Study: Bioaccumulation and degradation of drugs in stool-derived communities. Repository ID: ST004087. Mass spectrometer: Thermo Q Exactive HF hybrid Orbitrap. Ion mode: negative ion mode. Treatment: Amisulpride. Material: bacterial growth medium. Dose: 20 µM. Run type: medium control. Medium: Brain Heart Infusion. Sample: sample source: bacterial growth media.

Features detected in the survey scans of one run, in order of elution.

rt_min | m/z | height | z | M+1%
0.91 | 596.331 | 2.3e5 | - | -
0.91 | 155.034 | 1.6e5 | - | -
0.91 | 444.199 | 1.4e5 | - | -
0.92 | 82.953 | 1.1e6 | - | -
0.92 | 198.077 | 1.1e6 | - | -
0.92 | 115.020 | 1.1e6 | - | -
0.92 | 181.050 | 9.8e5 | - | -
0.92 | 186.040 | 9.4e5 | - | -
0.92 | 458.197 | 8.6e5 | - | -
0.92 | 208.992 | 8.3e5 | - | -
0.92 | 190.076 | 7.1e5 | - | -
0.92 | 202.072 | 7.0e5 | - | -
0.92 | 80.964 | 4.7e5 | - | -
0.92 | 247.099 | 4.4e5 | - | -
0.92 | 159.029 | 4.4e5 | - | -
0.92 | 277.096 | 4.0e5 | - | -
0.92 | 385.071 | 3.7e5 | - | -
0.92 | 386.157 | 3.6e5 | - | -
0.92 | 271.095 | 3.5e5 | - | -
0.92 | 114.024 | 3.2e5 | - | -
0.92 | 79.956 | 2.9e5 | - | -
0.92 | 269.114 | 2.8e5 | - | -
0.92 | 184.097 | 2.8e5 | - | -
0.92 | 71.013 | 2.4e5 | - | -
0.92 | 276.055 | 2.4e5 | - | -
0.92 | 264.037 | 1.7e5 | - | -
0.92 | 257.005 | 1.6e5 | - | -
0.92 | 253.093 | 1.3e5 | - | -
0.92 | 279.018 | 1.3e5 | - | -
0.93 | 172.061 | 1.2e6 | - | -
0.93 | 353.135 | 9.5e5 | - | -
0.93 | 157.011 | 4.9e5 | - | -
0.93 | 362.136 | 4.8e5 | - | -
0.93 | 140.035 | 3.9e5 | - | -
0.93 | 161.026 | 2.8e5 | - | -
0.93 | 278.981 | 2.7e5 | - | -
0.93 | 298.177 | 2.5e5 | - | -
0.93 | 231.967 | 2.4e5 | - | -
0.94 | 201.038 | 1.1e6 | - | -
0.94 | 330.167 | 1.0e6 | - | -
0.94 | 232.975 | 9.2e5 | - | -
0.94 | 156.030 | 5.6e5 | - | -
0.94 | 316.151 | 5.1e5 | - | -
0.94 | 363.141 | 4.9e5 | - | -
0.94 | 160.061 | 4.8e5 | - | -
0.94 | 198.023 | 4.2e5 | - | -
0.94 | 245.085 | 3.5e5 | - | -
0.94 | 229.952 | 2.4e5 | - | -
0.94 | 179.056 | 1.4e6 | - | -
0.94 | 208.000 | 1.2e6 | - | -
0.94 | 186.045 | 1.1e6 | - | -
0.94 | 366.177 | 1.0e6 | - | -
0.94 | 332.096 | 8.7e5 | - | -
0.94 | 460.230 | 7.8e5 | - | -
0.94 | 308.135 | 6.7e5 | - | -
0.94 | 94.994 | 5.8e5 | - | -
0.94 | 245.984 | 4.2e5 | - | -
0.94 | 99.925 | 4.0e5 | - | -
0.94 | 415.220 | 3.9e5 | - | -
0.94 | 135.027 | 3.9e5 | - | -
0.94 | 273.017 | 3.6e5 | - | -
0.94 | 318.137 | 2.9e5 | - | -
0.94 | 350.136 | 2.8e5 | - | -
0.94 | 133.050 | 2.5e5 | - | -
0.94 | 355.207 | 2.2e5 | - | -
0.94 | 459.200 | 2.1e5 | - | -
0.95 | 316.121 | 5.6e5 | - | -
0.95 | 281.099 | 4.4e5 | - | -
0.95 | 88.039 | 4.2e5 | - | -
0.95 | 71.013 | 3.6e5 | - | -
0.95 | 381.129 | 3.4e5 | - | -
0.95 | 207.052 | 3.1e5 | - | -
0.95 | 217.012 | 2.1e5 | - | -
0.95 | 87.008 | 9.5e5 | - | -
0.95 | 89.260 | 5.7e5 | - | -
0.95 | 290.034 | 5.0e5 | - | -
0.96 | 88.788 | 6.0e5 | - | -
0.96 | 263.125 | 5.9e5 | - | -
0.96 | 176.997 | 5.7e5 | - | -
0.96 | 229.033 | 5.4e5 | - | -
0.96 | 265.093 | 3.3e5 | - | -
0.96 | 302.560 | 3.2e5 | - | -
0.96 | 223.020 | 3.0e5 | - | -
0.96 | 321.167 | 2.3e5 | - | -
0.97 | 173.045 | 1.1e6 | - | -
0.97 | 392.204 | 6.5e5 | - | -
0.97 | 254.080 | 5.8e5 | - | -
0.97 | 390.180 | 3.0e5 | - | -
0.97 | 149.070 | 2.7e5 | - | -
0.98 | 260.970 | 9.8e5 | - | -
0.98 | 118.045 | 6.1e5 | - | -
0.98 | 258.031 | 3.7e5 | - | -
0.98 | 113.007 | 3.3e5 | - | -
0.98 | 395.149 | 2.9e5 | - | -
0.98 | 98.024 | 9.2e5 | - | -
0.98 | 128.996 | 3.2e5 | - | -
0.98 | 289.012 | 2.7e5 | - | -
0.99 | 347.194 | 6.6e5 | - | -
0.99 | 273.002 | 5.3e5 | - | -
0.99 | 313.102 | 4.1e5 | - | -
1.00 | 409.246 | 1.2e6 | - | -
1.00 | 404.141 | 4.6e5 | - | -
1.00 | 100.003 | 2.2e5 | - | -
1.00 | 354.204 | 1.3e6 | 1 | 16
1.00 | 117.375 | 9.6e5 | - | -
1.00 | 116.664 | 9.4e5 | - | -
1.00 | 472.230 | 6.3e5 | - | -
1.00 | 220.065 | 5.6e5 | - | -
1.00 | 235.046 | 5.1e5 | - | -
1.00 | 257.947 | 4.6e5 | - | -
1.00 | 345.094 | 3.9e5 | - | -
1.00 | 209.004 | 3.8e5 | - | -
1.00 | 350.139 | 3.0e5 | - | -
1.00 | 345.038 | 2.6e5 | - | -
1.01 | 298.177 | 2.4e5 | - | -
1.02 | 287.957 | 3.8e5 | - | -
1.02 | 341.088 | 3.5e5 | - | -
1.02 | 182.118 | 3.4e5 | - | -
1.02 | 223.020 | 2.5e5 | - | -
1.02 | 71.013 | 2.4e5 | - | -
1.02 | 216.944 | 1.0e6 | - | -
1.02 | 231.012 | 6.7e5 | - | -
1.02 | 209.070 | 3.6e5 | - | -
1.02 | 390.180 | 3.5e5 | - | -
1.02 | 446.214 | 3.2e5 | - | -
1.02 | 449.204 | 2.4e5 | - | -
1.02 | 99.925 | 2.2e5 | - | -
1.03 | 215.103 | 5.9e5 | - | -
1.03 | 274.120 | 5.3e5 | - | -
1.03 | 410.249 | 2.9e5 | - | -
1.03 | 263.044 | 2.9e5 | - | -
1.03 | 271.963 | 2.5e5 | - | -
1.04 | 137.035 | 1.8e5 | - | -
1.04 | 204.981 | 1.4e5 | - | -
1.04 | 226.072 | 1.3e6 | - | -
1.04 | 273.073 | 5.3e5 | - | -
1.04 | 154.980 | 3.9e5 | - | -
1.04 | 227.067 | 3.4e5 | - | -
1.04 | 315.028 | 1.4e5 | - | -
1.05 | 343.151 | 1.2e6 | 1 | 17
1.05 | 152.035 | 6.1e5 | - | -
1.05 | 365.096 | 3.4e5 | - | -
1.05 | 269.034 | 2.3e5 | - | -
1.05 | 233.066 | 1.5e5 | - | -
1.06 | 399.188 | 8.0e5 | - | -
1.06 | 128.931 | 6.8e5 | - | -
1.06 | 501.200 | 5.8e5 | 1 | 26
1.06 | 397.034 | 3.0e5 | - | -
1.06 | 466.231 | 1.9e5 | - | -
1.06 | 320.099 | 1.7e5 | - | -
1.06 | 214.072 | 1.7e5 | - | -
1.07 | 226.085 | 4.8e5 | - | -
1.07 | 473.166 | 4.2e5 | - | -
1.07 | 315.120 | 2.5e5 | - | -
1.07 | 453.163 | 2.1e5 | - | -
1.07 | 566.284 | 1.8e5 | - | -
1.07 | 433.176 | 1.7e5 | - | -
1.07 | 212.038 | 1.3e5 | - | -
1.08 | 244.076 | 1.4e6 | 1 | 12
1.08 | 425.241 | 1.1e6 | 1 | 22
1.08 | 470.172 | 6.1e5 | 1 | 19
1.08 | 165.066 | 4.7e5 | - | -
1.08 | 293.076 | 3.5e5 | - | -
1.08 | 153.066 | 2.6e5 | - | -
1.08 | 112.963 | 2.2e5 | - | -
1.08 | 295.052 | 1.6e5 | - | -
1.08 | 146.027 | 1.6e5 | - | -
1.08 | 504.159 | 1.5e5 | - | -
1.09 | 181.098 | 6.9e5 | - | -
1.09 | 325.013 | 4.0e5 | - | -
1.09 | 507.154 | 2.3e5 | - | -
1.09 | 261.065 | 2.1e5 | - | -
1.09 | 114.024 | 1.4e5 | - | -
1.09 | 232.931 | 1.4e5 | - | -
1.09 | 439.257 | 1.3e5 | - | -
1.09 | 519.159 | 6.0e5 | 1 | 29
1.09 | 428.167 | 1.9e5 | - | -
1.09 | 143.034 | 1.4e5 | - | -
1.09 | 372.214 | 1.4e5 | - | -
1.09 | 243.045 | 1.3e5 | - | -
1.10 | 212.104 | 7.5e5 | - | -
1.10 | 317.135 | 2.0e5 | - | -
1.10 | 181.071 | 1.4e5 | - | -
1.11 | 475.181 | 1.9e5 | - | -
1.11 | 487.187 | 1.3e6 | 1 | 22
1.11 | 280.053 | 1.3e5 | - | -
1.12 | 455.215 | 1.3e6 | 1 | 23
1.12 | 148.062 | 8.4e5 | - | -
1.12 | 202.108 | 6.9e5 | - | -
1.12 | 116.996 | 6.8e5 | - | -
1.12 | 283.130 | 2.6e5 | - | -
1.12 | 186.077 | 2.6e5 | - | -
1.12 | 472.187 | 2.3e5 | - | -
1.12 | 101.933 | 1.5e5 | - | -
1.12 | 255.135 | 1.3e5 | - | -
1.13 | 147.029 | 1.3e6 | 1 | 7
1.13 | 101.024 | 7.6e5 | - | -
1.13 | 165.022 | 4.2e5 | - | -
1.13 | 179.038 | 3.0e5 | - | -
1.13 | 142.050 | 3.0e5 | - | -
1.13 | 228.100 | 2.6e5 | - | -
1.13 | 167.082 | 1.9e5 | - | -
1.13 | 509.169 | 1.8e5 | - | -
1.13 | 325.141 | 1.4e5 | - | -
1.13 | 500.216 | 1.4e5 | - | -
1.13 | 226.108 | 1.3e5 | - | -
1.14 | 174.077 | 1.4e6 | 1 | 9
1.14 | 89.009 | 8.0e5 | - | -
1.14 | 230.067 | 5.4e5 | - | -
1.14 | 238.049 | 2.6e5 | - | -
1.14 | 248.078 | 1.9e5 | - | -
1.14 | 265.068 | 1.4e5 | - | -
1.14 | 113.008 | 1.4e5 | - | -
1.14 | 168.066 | 1.2e6 | 1 | 11
1.14 | 327.029 | 2.9e5 | - | -
1.14 | 316.065 | 2.9e5 | - | -
1.14 | 263.080 | 2.7e5 | - | -
1.14 | 196.072 | 2.4e5 | - | -
1.14 | 269.115 | 2.1e5 | - | -
1.14 | 169.061 | 1.9e5 | - | -
1.14 | 256.119 | 1.8e5 | - | -
1.14 | 430.183 | 1.3e5 | - | -
1.14 | 371.055 | 1.3e5 | - | -
1.14 | 350.148 | 1.3e5 | - | -
1.15 | 376.165 | 4.6e5 | 1 | 30
1.15 | 203.997 | 4.5e5 | - | -
1.15 | 201.051 | 2.1e5 | - | -
1.15 | 403.184 | 2.1e5 | - | -
1.15 | 273.146 | 2.0e5 | - | -
1.15 | 568.299 | 1.6e5 | - | -
1.15 | 126.055 | 1.4e5 | - | -
1.16 | 502.231 | 2.0e5 | - | -
1.16 | 296.125 | 1.8e5 | - | -
1.17 | 211.072 | 1.3e6 | - | -
1.17 | 175.061 | 6.5e5 | - | -
1.17 | 292.103 | 4.9e5 | - | -
1.17 | 171.946 | 3.4e5 | - | -
1.17 | 229.083 | 1.5e5 | - | -
1.17 | 210.088 | 1.3e5 | - | -
1.18 | 182.093 | 3.7e5 | - | -
1.18 | 157.011 | 2.5e5 | - | -
1.18 | 326.111 | 1.7e5 | - | -
1.19 | 213.124 | 7.2e5 | 1 | 13
1.19 | 258.092 | 3.4e5 | - | -
1.19 | 335.092 | 2.5e5 | - | -
1.19 | 389.147 | 1.5e5 | - | -
1.19 | 80.916 | 7.8e5 | - | -
1.20 | 89.027 | 1.7e5 | - | -
1.21 | 78.918 | 1.1e6 | - | -
1.21 | 89.009 | 3.6e5 | - | -
1.21 | 310.097 | 2.5e5 | - | -
1.21 | 164.035 | 1.8e5 | - | -
1.21 | 364.152 | 1.7e5 | - | -
1.21 | 160.051 | 1.6e5 | - | -
1.21 | 185.056 | 1.5e5 | - | -
1.21 | 199.072 | 1.3e5 | - | -
1.21 | 204.041 | 1.1e6 | 1 | 13
1.21 | 424.150 | 1.4e5 | - | -
1.21 | 362.111 | 1.3e5 | - | -
1.22 | 319.945 | 1.4e5 | - | -
1.23 | 226.120 | 4.6e5 | - | -
1.23 | 354.046 | 2.5e5 | - | -
1.23 | 239.077 | 1.9e5 | - | -
1.23 | 206.013 | 1.9e5 | - | -
1.23 | 320.125 | 6.4e5 | 1 | 18
1.23 | 195.051 | 3.0e5 | - | -
1.23 | 113.024 | 2.9e5 | - | -
1.23 | 116.996 | 2.2e5 | - | -
1.23 | 454.181 | 2.0e5 | - | -
1.23 | 228.971 | 1.4e5 | - | -
1.24 | 149.045 | 5.1e5 | - | -
1.24 | 356.044 | 2.4e5 | - | -
1.25 | 299.115 | 1.2e6 | 1 | 16
1.25 | 89.026 | 2.4e5 | - | -
1.25 | 230.970 | 1.4e5 | - | -
1.25 | 257.114 | 5.9e5 | 1 | 13
1.25 | 345.121 | 5.6e5 | - | -
1.25 | 311.044 | 2.7e5 | - | -
1.25 | 333.083 | 1.9e5 | - | -
1.25 | 321.071 | 1.7e5 | - | -
1.26 | 289.002 | 8.0e5 | 1 | 11
1.26 | 177.040 | 6.3e5 | - | -
1.26 | 379.041 | 5.8e5 | - | -
1.26 | 435.189 | 4.8e5 | 1 | 19
1.26 | 226.986 | 3.8e5 | - | -
1.26 | 224.988 | 3.2e5 | - | -
1.26 | 309.046 | 2.5e5 | - | -
1.26 | 131.034 | 2.4e5 | - | -
1.26 | 270.073 | 1.7e5 | - | -
1.26 | 405.178 | 1.6e5 | - | -
1.26 | 200.056 | 1.5e5 | - | -
1.26 | 369.001 | 1.3e5 | - | -
1.26 | 181.038 | 1.3e5 | - | -
1.27 | 183.113 | 5.4e5 | - | -
1.27 | 381.039 | 5.1e5 | 1 | 22
1.27 | 341.192 | 4.5e5 | - | -
1.27 | 205.091 | 2.9e5 | - | -
1.27 | 276.120 | 2.5e5 | - | -
1.27 | 338.136 | 2.3e5 | - | -
1.27 | 259.055 | 2.3e5 | - | -
1.27 | 444.181 | 2.0e5 | - | -
1.27 | 222.765 | 1.5e5 | - | -
1.27 | 280.104 | 1.5e5 | - | -
1.27 | 89.027 | 1.4e5 | - | -
1.27 | 187.072 | 1.3e5 | - | -
1.28 | 358.162 | 3.1e5 | - | -
1.28 | 373.173 | 2.6e5 | - | -
1.28 | 527.227 | 2.2e5 | 1 | 39
1.28 | 450.189 | 1.7e5 | - | -
1.28 | 163.006 | 1.4e5 | - | -
1.29 | 287.004 | 7.1e5 | 1 | 14
1.29 | 394.099 | 4.9e5 | - | -
1.29 | 197.093 | 3.9e5 | - | -
1.29 | 251.023 | 2.0e5 | - | -
1.29 | 261.109 | 1.5e5 | - | -
1.29 | 430.174 | 1.3e5 | - | -
1.30 | 100.933 | 1.1e6 | - | -
1.30 | 314.172 | 6.3e5 | - | -
1.30 | 182.045 | 5.8e5 | - | -
1.30 | 396.096 | 4.4e5 | - | -
1.30 | 309.028 | 2.5e5 | - | -
1.30 | 229.976 | 1.7e5 | - | -
1.30 | 239.140 | 1.5e5 | - | -
1.30 | 275.981 | 1.4e5 | - | -
1.30 | 339.120 | 1.3e5 | - | -
1.30 | 162.982 | 1.3e5 | - | -
1.30 | 198.038 | 2.1e5 | - | -
1.30 | 257.024 | 1.4e5 | - | -
1.30 | 215.067 | 1.3e5 | - | -
1.31 | 380.146 | 4.6e5 | - | -
1.31 | 140.985 | 2.0e5 | - | -
1.31 | 298.685 | 1.7e5 | - | -
1.31 | 224.763 | 1.4e5 | - | -
1.31 | 452.086 | 1.3e5 | - | -
1.31 | 301.769 | 1.2e5 | - | -
1.32 | 294.689 | 4.9e5 | - | -
1.32 | 250.739 | 4.1e5 | - | -
1.32 | 421.118 | 3.2e5 | - | -
1.32 | 375.605 | 3.1e5 | - | -
1.32 | 206.789 | 2.4e5 | - | -
1.32 | 292.691 | 2.0e5 | - | -
1.32 | 248.741 | 2.0e5 | - | -
1.32 | 373.607 | 1.7e5 | - | -
1.32 | 329.658 | 1.6e5 | - | -
1.32 | 204.791 | 1.6e5 | - | -
1.32 | 287.705 | 1.5e5 | - | -
1.32 | 287.013 | 1.3e5 | - | -
1.32 | 341.016 | 1.3e5 | - | -
1.32 | 130.078 | 5.2e5 | - | -
1.32 | 296.687 | 5.0e5 | - | -
1.32 | 252.737 | 3.4e5 | - | -
1.32 | 259.102 | 3.1e5 | - | -
1.32 | 331.655 | 2.6e5 | - | -
1.32 | 196.061 | 1.9e5 | - | -
1.32 | 507.165 | 1.7e5 | - | -
1.32 | 335.110 | 1.7e5 | - | -
1.33 | 283.978 | 5.8e5 | - | -
1.33 | 204.051 | 5.3e5 | - | -
1.33 | 329.014 | 4.5e5 | - | -
1.33 | 331.012 | 4.3e5 | - | -
1.33 | 199.108 | 3.9e5 | - | -
1.33 | 307.030 | 2.6e5 | - | -
1.33 | 227.169 | 2.3e5 | - | -
1.33 | 377.603 | 1.6e5 | - | -
1.33 | 182.824 | 1.5e5 | - | -
1.34 | 171.041 | 6.8e5 | - | -
1.34 | 285.976 | 6.0e5 | - | -
1.34 | 250.057 | 4.8e5 | - | -
1.34 | 297.028 | 3.0e5 | - | -
1.34 | 285.708 | 1.9e5 | - | -
1.35 | 477.199 | 4.5e5 | - | -
1.35 | 505.168 | 1.7e5 | - | -
1.35 | 239.004 | 6.6e5 | - | -
1.35 | 241.002 | 5.7e5 | - | -
1.35 | 387.189 | 3.6e5 | - | -
1.35 | 356.147 | 2.8e5 | - | -
1.35 | 432.163 | 2.3e5 | - | -
1.35 | 307.012 | 2.3e5 | - | -
1.35 | 225.023 | 1.9e5 | - | -
1.35 | 116.920 | 1.7e5 | - | -
1.35 | 287.994 | 1.6e5 | - | -
1.36 | 305.014 | 2.2e5 | - | -
1.36 | 160.080 | 1.6e5 | - | -
1.36 | 268.019 | 1.6e5 | - | -
1.36 | 283.996 | 1.3e5 | - | -
1.37 | 135.055 | 2.5e5 | - | -
1.37 | 409.173 | 1.3e5 | - | -
1.37 | 290.136 | 1.3e5 | - | -
1.37 | 100.933 | 1.2e6 | - | -
1.37 | 453.200 | 8.2e5 | 1 | 22
1.37 | 144.923 | 7.4e5 | - | -
1.37 | 475.184 | 6.3e5 | 1 | 19
1.37 | 293.136 | 5.2e5 | - | -
1.37 | 385.173 | 3.7e5 | - | -
1.37 | 181.098 | 3.3e5 | - | -
1.37 | 359.146 | 2.9e5 | - | -
1.37 | 511.183 | 2.1e5 | - | -
1.37 | 384.178 | 2.1e5 | - | -
1.37 | 383.146 | 1.8e5 | - | -
1.37 | 247.076 | 1.7e5 | - | -
